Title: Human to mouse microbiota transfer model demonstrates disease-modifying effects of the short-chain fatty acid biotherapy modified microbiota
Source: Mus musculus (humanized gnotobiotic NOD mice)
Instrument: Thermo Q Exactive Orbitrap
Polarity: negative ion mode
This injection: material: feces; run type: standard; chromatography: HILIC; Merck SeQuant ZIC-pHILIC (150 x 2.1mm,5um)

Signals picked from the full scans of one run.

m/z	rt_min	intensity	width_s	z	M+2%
186.1136	7.05	1.5e5	16	-	-
151.0160	7.05	1.1e5	5	-	-
94.0297	7.05	9.7e4	12	-	-
151.0606	7.06	1.6e5	8	-	-
198.9544	7.06	3.2e4	65	-	-
100.0120	7.08	4.6e4	16	-	-
85.9995	7.08	4.3e4	63	-	-
117.0463	7.10	8.4e4	8	-	-
333.1455	7.10	4.5e4	35	-	-
495.3235	7.10	4.4e4	7	-	-
624.0471	7.11	5.5e4	21	-	-
562.7980	7.11	3.2e4	7	-	-
279.2329	7.11	3.2e4	52	-	-
87.0450	7.13	1.4e5	6	-	-
312.1479	7.16	3.1e4	17	-	-
699.4777	7.16	3.0e4	35	-	-
602.0674	7.17	6.2e4	18	-	-
185.0820	7.17	5.8e4	23	-	-
371.0310	7.17	4.1e4	19	-	-
91.0300	7.17	4.1e4	20	-	-
111.0563	7.17	3.7e4	14	-	-
331.0386	7.19	9.8e4	15	-	-
540.0660	7.19	5.8e4	16	-	-
418.9924	7.19	5.8e4	18	-	-
551.3177	7.19	5.4e4	12	-	-
657.2823	7.19	5.3e4	11	-	-
312.9530	7.19	5.1e4	16	-	-
352.9459	7.19	3.9e4	24	-	-
517.3322	7.19	3.3e4	16	-	-
188.0928	7.19	3.2e4	13	-	-
94.9830	7.19	3.1e4	7	-	-
350.1193	7.21	1.3e5	16	-	-
185.0430	7.21	9.3e4	15	-	-
580.0851	7.21	7.7e4	18	-	-
635.3004	7.21	6.7e4	11	-	-
434.1016	7.21	6.0e4	14	-	-
141.0532	7.21	5.5e4	13	-	-
730.0103	7.21	4.2e4	8	-	-
456.0839	7.21	4.1e4	17	-	-
518.0841	7.21	4.1e4	21	-	-
